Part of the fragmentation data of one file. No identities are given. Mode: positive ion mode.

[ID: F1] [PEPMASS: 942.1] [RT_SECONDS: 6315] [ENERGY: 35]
m/e  Rel. Int.
404.4  4
461.0  4
616.0  4
697.8  4
747.8  7
754.4  6
759.0  6
766.7  4
767.4  6
773.8  4
776.1  7
782.8  4
792.7  8
793.6  4
794.4  3
795.6  3
809.6  10
813.3  5
816.5  3
818.7  7
826.6  10
828.5  5
831.4  9
836.9  3
853.9  3
862.4  11
866.6  10
868.4  4
897.0  7
897.8  6
923.8  39
924.6  100
925.7  3
926.8  11
928.2  8
931.1  3
END

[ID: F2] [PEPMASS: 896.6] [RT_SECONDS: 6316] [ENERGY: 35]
m/e  Rel. Int.
289.4  22
324.3  19
325.2  10
455.8  9
469.5  11
490.6  22
535.5  17
541.4  17
609.5  8
627.7  14
646.3  41
662.9  21
669.2  16
670.9  23
711.2  32
734.0  14
739.9  38
762.1  34
764.7  13
767.0  16
767.6  8
781.6  50
783.4  14
789.2  16
809.6  84
813.8  30
828.8  29
836.2  28
863.9  22
870.5  11
877.0  100
878.6  91
879.6  84
887.5  14
893.6  11
896.4  26
END

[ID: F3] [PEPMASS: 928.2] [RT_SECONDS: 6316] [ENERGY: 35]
m/e  Rel. Int.
484.8  11
500.8  11
613.3  16
618.6  12
624.3  10
652.7  16
654.4  8
683.8  12
694.6  10
709.5  12
716.4  9
725.7  8
728.2  16
732.6  8
741.9  13
747.7  13
748.3  9
758.8  9
759.5  10
760.4  12
761.9  9
763.7  18
783.6  11
803.8  20
804.7  9
813.0  100
813.9  39
850.8  9
852.2  9
868.3  12
909.7  31
910.5  66
911.8  33
913.0  10
915.5  18
918.5  9
END

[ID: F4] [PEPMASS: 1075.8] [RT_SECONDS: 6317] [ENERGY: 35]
m/e  Rel. Int.
558.7  3
664.7  5
682.5  3
688.8  3
774.7  4
783.5  3
802.5  3
848.6  3
850.5  4
854.5  4
858.9  4
879.5  5
887.8  4
894.5  5
902.4  3
905.3  3
939.6  3
941.8  5
948.2  4
959.9  6
985.2  26
986.3  3
991.5  3
993.2  7
995.0  4
996.8  40
1000.0  8
1002.1  100
1005.1  7
1005.9  24
1008.8  4
1011.2  11
1014.1  4
1056.3  3
1057.6  8
1062.5  3
END

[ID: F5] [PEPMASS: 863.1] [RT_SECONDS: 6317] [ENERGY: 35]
m/e  Rel. Int.
415.1  4
505.2  2
562.6  2
575.5  3
629.1  2
750.7  3
778.3  4
783.1  2
785.9  4
788.6  100
789.5  2
791.0  8
802.5  5
804.1  3
844.7  7
845.7  3
846.4  4
847.6  18
849.0  2
851.6  2
END

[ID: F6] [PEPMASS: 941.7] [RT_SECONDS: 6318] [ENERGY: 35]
m/e  Rel. Int.
273.9  5
402.5  5
460.3  3
472.8  6
503.8  5
529.2  5
538.3  4
548.5  3
572.9  5
636.4  7
662.1  6
666.7  11
703.7  3
707.6  6
709.5  7
719.4  6
753.3  3
755.1  4
778.0  10
792.5  4
798.7  7
826.5  15
827.3  9
828.2  9
830.8  3
848.1  8
858.5  9
859.7  7
897.5  6
898.1  5
899.1  14
923.7  100
924.6  5
927.3  25
928.7  11
932.1  6
END

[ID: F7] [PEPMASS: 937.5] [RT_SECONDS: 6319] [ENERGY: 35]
m/e  Rel. Int.
919.9  100
921.5  3
END

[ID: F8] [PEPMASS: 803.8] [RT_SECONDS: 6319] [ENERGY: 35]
m/e  Rel. Int.
589.5  3
645.7  2
657.0  4
711.6  2
721.5  2
784.2  4
786.4  71
787.8  6
788.6  100
789.8  4
790.5  3
791.5  3
792.3  5
END

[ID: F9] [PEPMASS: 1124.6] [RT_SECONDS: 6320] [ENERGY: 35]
m/e  Rel. Int.
551.4  27
664.5  24
758.4  24
779.5  30
836.9  35
865.4  53
879.4  27
894.3  41
932.4  31
939.3  28
943.6  35
951.5  51
952.5  67
954.6  33
959.3  47
960.1  37
963.9  38
972.5  45
978.8  56
979.7  54
980.8  34
1037.5  24
1041.5  31
1042.8  23
1045.7  31
1051.0  29
1054.1  100
1057.0  25
1058.0  28
1061.0  94
1105.5  37
1106.7  49
1107.8  97
1108.8  34
1111.2  61
1112.2  28
END

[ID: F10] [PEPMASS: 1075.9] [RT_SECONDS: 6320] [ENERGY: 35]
m/e  Rel. Int.
573.9  5
616.7  7
626.3  5
664.4  6
675.1  4
779.5  6
811.8  6
828.5  6
840.1  8
858.9  7
870.9  5
890.2  6
905.6  5
948.8  4
954.7  8
958.4  8
959.8  9
965.7  4
985.7  6
988.0  11
988.9  18
990.2  7
991.4  15
993.5  4
995.1  11
996.8  23
998.4  60
1002.2  100
1003.4  9
1005.9  61
1011.9  10
1014.3  8
1031.3  5
1057.9  7
1062.9  6
1071.6  8
END

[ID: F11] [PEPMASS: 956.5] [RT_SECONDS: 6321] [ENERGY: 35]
m/e  Rel. Int.
287.9  3
396.0  2
555.0  3
598.6  3
610.7  2
619.2  9
629.2  4
675.4  4
735.0  3
796.6  4
815.7  3
827.9  7
828.8  5
835.0  3
837.8  2
843.7  4
847.9  7
863.9  9
865.2  4
877.0  2
879.8  5
880.4  2
881.3  7
887.5  5
912.5  3
938.8  100
939.8  12
940.5  3
943.0  2
944.2  10
945.1  5
END

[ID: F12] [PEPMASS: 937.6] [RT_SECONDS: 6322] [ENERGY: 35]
m/e  Rel. Int.
918.9  2
920.0  100
921.1  2
923.9  2
END

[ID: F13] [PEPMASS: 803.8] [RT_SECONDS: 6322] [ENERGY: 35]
m/e  Rel. Int.
371.0  3
468.3  2
478.9  2
482.3  2
542.8  3
571.6  6
575.9  2
630.3  3
676.6  5
759.0  5
785.8  35
786.5  18
787.7  3
788.7  100
789.7  13
790.6  2
791.8  5
793.6  4
803.7  4
END

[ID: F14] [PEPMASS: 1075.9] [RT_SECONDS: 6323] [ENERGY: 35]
m/e  Rel. Int.
391.2  19
498.0  9
603.8  11
626.2  20
675.7  14
712.5  10
790.3  15
827.0  12
833.4  12
846.5  11
878.4  9
890.2  13
893.8  8
897.0  34
922.2  20
942.5  48
946.9  35
958.5  33
962.8  65
964.5  61
985.8  24
986.4  10
990.5  13
991.6  42
995.3  35
996.8  39
999.0  60
1002.0  100
1002.9  9
1004.6  8
1005.9  78
1014.0  29
1018.3  30
1057.6  50
1058.8  21
1076.2  18
END

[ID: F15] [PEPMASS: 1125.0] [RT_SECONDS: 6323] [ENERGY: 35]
m/e  Rel. Int.
664.7  42
878.6  84
894.5  64
895.3  49
905.5  39
911.8  32
924.8  42
927.3  45
931.9  52
934.0  41
942.9  58
943.9  36
946.4  34
953.7  66
973.6  34
975.5  32
977.6  30
978.4  30
979.4  93
980.2  79
981.1  86
997.6  34
1009.6  77
1010.4  89
1012.3  33
1038.7  89
1042.5  37
1048.1  58
1054.3  82
1061.1  100
1062.1  48
1062.9  31
1105.8  52
1107.4  89
1111.4  55
1112.4  32
END

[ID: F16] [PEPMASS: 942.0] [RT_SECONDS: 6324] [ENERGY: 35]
m/e  Rel. Int.
558.5  6
595.7  3
607.0  7
647.6  3
685.7  5
730.2  4
732.1  6
759.3  3
767.3  6
768.6  3
770.6  4
775.6  3
779.8  4
796.0  8
810.0  5
813.8  8
825.5  4
827.1  13
828.6  11
855.3  7
858.4  10
860.6  4
865.5  6
867.0  4
871.7  6
872.9  3
876.6  4
877.8  8
897.7  9
922.1  22
924.2  100
925.1  20
926.5  16
928.8  15
931.0  14
937.6  4
END

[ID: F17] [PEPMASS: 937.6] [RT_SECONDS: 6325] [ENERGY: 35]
m/e  Rel. Int.
919.9  100
921.0  5
922.0  3
END

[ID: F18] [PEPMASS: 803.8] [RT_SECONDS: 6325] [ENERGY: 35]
m/e  Rel. Int.
760.8  3
786.1  65
787.2  8
788.6  100
789.6  4
790.5  9
791.7  2
END

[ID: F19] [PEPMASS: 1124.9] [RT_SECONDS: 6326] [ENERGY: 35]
m/e  Rel. Int.
664.6  33
758.5  19
780.8  22
813.0  32
865.3  39
878.5  22
879.7  24
896.1  26
916.4  20
932.7  26
939.3  21
943.4  19
967.4  27
972.2  27
973.3  37
978.4  44
979.4  21
980.6  51
981.6  22
985.6  20
1000.6  32
1033.7  19
1040.9  21
1042.6  19
1043.4  33
1048.2  25
1054.1  100
1054.9  39
1058.6  28
1061.9  19
1106.7  47
1107.7  39
1108.4  59
1109.6  50
1110.7  24
1111.8  33
END

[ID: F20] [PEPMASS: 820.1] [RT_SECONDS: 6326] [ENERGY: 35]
m/e  Rel. Int.
589.7  2
694.6  2
800.0  6
801.6  5
802.4  51
804.2  100
805.0  89
806.6  4
808.9  4
809.7  2
810.9  2
END

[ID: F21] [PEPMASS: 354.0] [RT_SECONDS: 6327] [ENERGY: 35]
m/e  Rel. Int.
173.0  19
198.9  13
242.1  16
243.1  14
244.3  17
250.1  14
262.7  12
280.1  25
282.2  44
283.2  58
286.6  14
287.8  35
290.2  17
294.2  25
296.9  19
300.9  20
309.2  20
310.1  20
310.9  31
312.1  42
313.0  63
314.8  14
323.1  12
326.1  34
328.9  36
329.8  18
330.7  57
334.0  15
335.6  100
336.4  45
337.1  17
342.5  18
344.8  52
350.2  38
351.3  38
354.0  93
END

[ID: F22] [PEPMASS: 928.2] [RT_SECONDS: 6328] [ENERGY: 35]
m/e  Rel. Int.
405.7  17
432.7  21
463.2  24
572.3  16
602.1  18
610.4  16
622.6  18
635.9  39
673.1  19
706.9  20
715.6  16
740.1  18
748.3  31
751.4  21
765.5  49
779.6  19
781.7  23
785.5  23
790.7  17
797.9  29
800.6  62
804.6  21
812.9  97
813.8  20
840.5  30
841.6  34
852.7  50
854.8  27
866.4  19
870.3  21
910.6  88
911.3  21
912.8  100
913.6  25
915.1  44
918.8  25
END

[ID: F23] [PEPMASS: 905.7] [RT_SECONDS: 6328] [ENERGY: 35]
m/e  Rel. Int.
387.6  2
428.9  2
440.1  2
447.5  3
465.4  2
496.3  3
560.9  5
577.5  2
581.5  2
589.5  3
601.5  4
610.4  2
631.2  2
642.9  4
655.5  2
658.5  3
695.1  7
696.9  3
723.2  2
737.7  2
780.2  8
791.7  10
814.7  2
824.2  3
832.5  4
833.7  3
835.9  5
840.0  3
842.2  4
861.6  7
885.7  14
887.8  100
889.0  13
890.1  5
894.5  4
END

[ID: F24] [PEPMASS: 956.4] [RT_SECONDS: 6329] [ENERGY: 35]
m/e  Rel. Int.
507.7  3
552.2  4
667.2  4
686.7  3
691.1  3
706.5  3
743.3  3
748.8  5
786.3  4
800.5  11
804.9  4
826.4  3
835.6  2
871.7  2
873.3  4
877.5  2
880.2  3
885.1  2
891.0  4
895.9  4
927.7  3
936.8  5
938.4  100
939.5  7
940.7  7
947.4  9
END

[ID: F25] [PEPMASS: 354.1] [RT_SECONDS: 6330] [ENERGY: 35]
m/e  Rel. Int.
160.2  24
229.4  19
235.8  15
240.0  15
263.7  17
279.1  19
282.2  70
283.1  26
292.5  31
296.1  16
298.2  24
309.0  18
310.1  63
311.1  61
313.1  100
318.5  19
321.1  16
325.0  30
326.1  23
326.9  34
327.9  50
328.9  22
330.8  57
331.7  28
333.7  29
335.4  70
336.3  46
337.1  39
339.8  14
344.1  19
344.9  59
345.7  20
348.4  16
350.0  21
351.2  18
352.2  14
END

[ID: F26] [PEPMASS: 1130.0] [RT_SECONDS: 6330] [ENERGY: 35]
m/e  Rel. Int.
693.7  29
738.4  21
741.2  19
762.1  32
791.1  22
805.4  21
817.2  23
827.4  38
833.6  44
840.2  30
848.7  19
869.5  20
894.8  34
904.7  25
913.3  25
928.1  20
942.6  37
952.4  23
959.7  26
960.3  42
972.0  30
974.8  46
985.4  50
992.7  27
993.9  47
1001.8  31
1012.2  35
1017.3  27
1045.8  28
1053.7  100
1055.3  34
1060.8  29
1099.7  28
1115.2  71
1117.0  78
1130.0  41
END

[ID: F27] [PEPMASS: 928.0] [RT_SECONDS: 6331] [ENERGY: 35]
m/e  Rel. Int.
522.9  14
578.0  14
602.1  14
653.4  13
676.6  19
685.1  18
688.5  13
715.0  25
732.3  30
736.5  22
748.6  64
756.6  59
758.7  23
769.7  13
778.7  31
780.3  18
799.5  19
803.8  15
808.7  13
812.4  73
813.3  100
819.5  34
837.4  14
854.2  17
858.5  14
861.9  31
865.9  17
883.3  26
907.8  42
909.5  24
911.4  20
912.6  34
913.2  57
914.0  30
914.9  66
918.7  48
END

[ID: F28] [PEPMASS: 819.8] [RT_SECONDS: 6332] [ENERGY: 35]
m/e  Rel. Int.
801.6  9
802.2  12
803.0  3
804.4  100
805.5  7
806.2  2
807.2  3
808.1  2
END

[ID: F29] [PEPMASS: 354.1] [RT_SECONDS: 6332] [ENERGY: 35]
m/e  Rel. Int.
198.7  13
225.3  21
236.0  20
248.6  12
265.0  14
267.5  12
278.4  18
282.1  58
283.1  38
294.2  13
295.4  15
296.5  40
297.8  28
300.8  27
308.2  15
310.3  38
311.1  14
312.0  18
313.1  100
325.3  17
326.9  24
327.9  12
328.9  33
330.7  28
335.2  50
336.4  38
337.1  19
338.5  18
339.8  29
342.0  63
344.5  61
345.5  14
350.2  27
351.8  14
352.5  26
353.8  51
END

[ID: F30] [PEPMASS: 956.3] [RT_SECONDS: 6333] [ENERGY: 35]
m/e  Rel. Int.
418.8  3
467.3  4
493.2  2
534.5  4
572.0  2
583.6  6
641.4  4
645.3  7
646.8  2
714.4  2
719.0  6
721.8  2
730.6  8
740.6  4
747.1  5
751.3  2
752.6  3
756.7  5
760.1  7
766.6  3
797.2  2
841.9  5
848.3  5
849.3  8
881.8  2
887.3  6
889.8  11
912.5  2
937.5  16
938.1  100
938.8  67
939.7  7
941.0  24
943.1  28
944.5  19
947.3  5
END

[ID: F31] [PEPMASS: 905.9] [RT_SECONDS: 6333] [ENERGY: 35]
m/e  Rel. Int.
482.0  3
560.9  7
615.9  2
637.6  3
656.5  4
702.5  7
722.7  3
733.6  3
753.1  6
765.0  2
779.0  3
779.7  2
792.5  5
815.8  3
824.7  7
831.3  4
832.4  5
834.8  5
836.6  4
838.9  4
839.6  3
840.5  2
841.8  6
843.8  6
845.0  7
847.2  3
861.3  4
879.0  5
885.4  6
886.1  5
887.9  100
888.8  34
890.3  11
891.2  6
892.0  5
900.1  4
END

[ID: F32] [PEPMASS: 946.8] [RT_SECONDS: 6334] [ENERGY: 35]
m/e  Rel. Int.
928.3  6
928.9  100
930.5  3
931.3  2
932.5  2
END

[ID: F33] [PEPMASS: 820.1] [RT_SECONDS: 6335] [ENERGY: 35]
m/e  Rel. Int.
561.1  3
800.4  3
801.9  8
802.5  37
803.6  5
804.7  100
805.9  7
806.8  4
END

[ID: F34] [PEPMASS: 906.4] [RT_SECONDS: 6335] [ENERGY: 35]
m/e  Rel. Int.
474.7  2
497.4  2
589.8  5
618.1  2
646.6  3
652.9  3
702.1  3
720.6  3
765.4  3
767.5  3
778.3  3
798.2  5
819.9  5
826.0  2
827.0  5
831.8  3
836.0  2
843.0  4
843.9  4
846.5  5
861.5  3
888.4  100
889.4  7
890.6  10
891.4  2
895.3  4
END

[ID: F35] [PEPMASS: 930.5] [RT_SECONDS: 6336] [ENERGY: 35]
m/e  Rel. Int.
530.7  18
583.6  21
661.6  28
676.0  16
684.2  18
729.5  15
737.7  18
739.4  21
748.0  23
756.1  15
758.6  34
759.9  25
761.2  15
793.8  18
795.0  23
813.3  18
842.4  20
845.0  39
845.6  26
847.5  24
849.5  33
850.7  56
853.9  56
855.0  25
858.5  29
860.7  61
862.5  46
863.1  21
864.3  36
866.4  27
911.3  41
912.5  100
914.1  92
915.8  51
918.3  64
919.7  23
END

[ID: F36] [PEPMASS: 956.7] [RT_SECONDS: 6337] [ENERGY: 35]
m/e  Rel. Int.
783.8  2
800.8  3
827.9  2
837.3  2
841.7  2
876.1  3
883.7  5
936.4  4
938.7  100
939.7  7
941.0  12
943.7  9
944.6  2
END

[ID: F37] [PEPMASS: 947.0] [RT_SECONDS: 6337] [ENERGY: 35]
m/e  Rel. Int.
834.2  2
855.1  4
863.4  3
929.1  100
930.0  3
931.1  12
933.2  3
936.0  2
END

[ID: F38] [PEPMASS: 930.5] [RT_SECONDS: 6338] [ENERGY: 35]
m/e  Rel. Int.
526.4  15
556.5  22
561.1  17
590.6  30
592.0  13
609.0  18
643.9  15
655.6  19
660.5  15
666.3  15
677.5  12
686.6  24
719.0  11
751.5  22
758.8  60
768.6  12
770.1  23
770.8  16
786.1  13
813.9  15
816.4  13
818.7  14
849.4  32
852.0  12
853.9  58
858.5  29
861.5  14
870.0  46
911.5  33
912.6  72
914.0  100
915.0  27
916.1  24
918.2  17
918.9  49
920.2  28
END

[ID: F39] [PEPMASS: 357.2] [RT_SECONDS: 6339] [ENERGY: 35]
m/e  Rel. Int.
184.8  6
228.0  5
252.9  5
268.2  6
269.0  16
270.9  9
284.3  11
285.4  14
286.9  100
288.1  10
289.1  5
290.9  9
296.7  11
298.3  9
299.4  16
301.0  17
302.1  9
303.0  4
308.3  7
313.0  13
314.0  12
316.1  12
328.8  13
329.5  5
334.0  7
334.7  23
337.4  8
338.0  6
339.3  46
341.1  5
345.2  16
346.1  6
347.3  9
348.2  11
354.6  15
356.8  51
END

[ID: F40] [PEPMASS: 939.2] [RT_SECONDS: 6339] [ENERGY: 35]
m/e  Rel. Int.
491.1  4
519.4  4
524.0  4
540.6  5
572.4  4
625.2  7
657.8  8
695.5  9
712.5  4
737.0  8
759.0  6
773.9  5
779.9  10
791.0  6
793.9  4
798.0  4
846.6  5
848.2  8
854.1  5
869.5  4
875.3  25
876.1  11
877.3  8
878.7  5
894.6  12
919.0  10
919.7  29
921.1  100
921.8  26
923.1  57
923.9  77
924.7  12
925.5  48
926.1  19
927.0  33
932.6  4
END
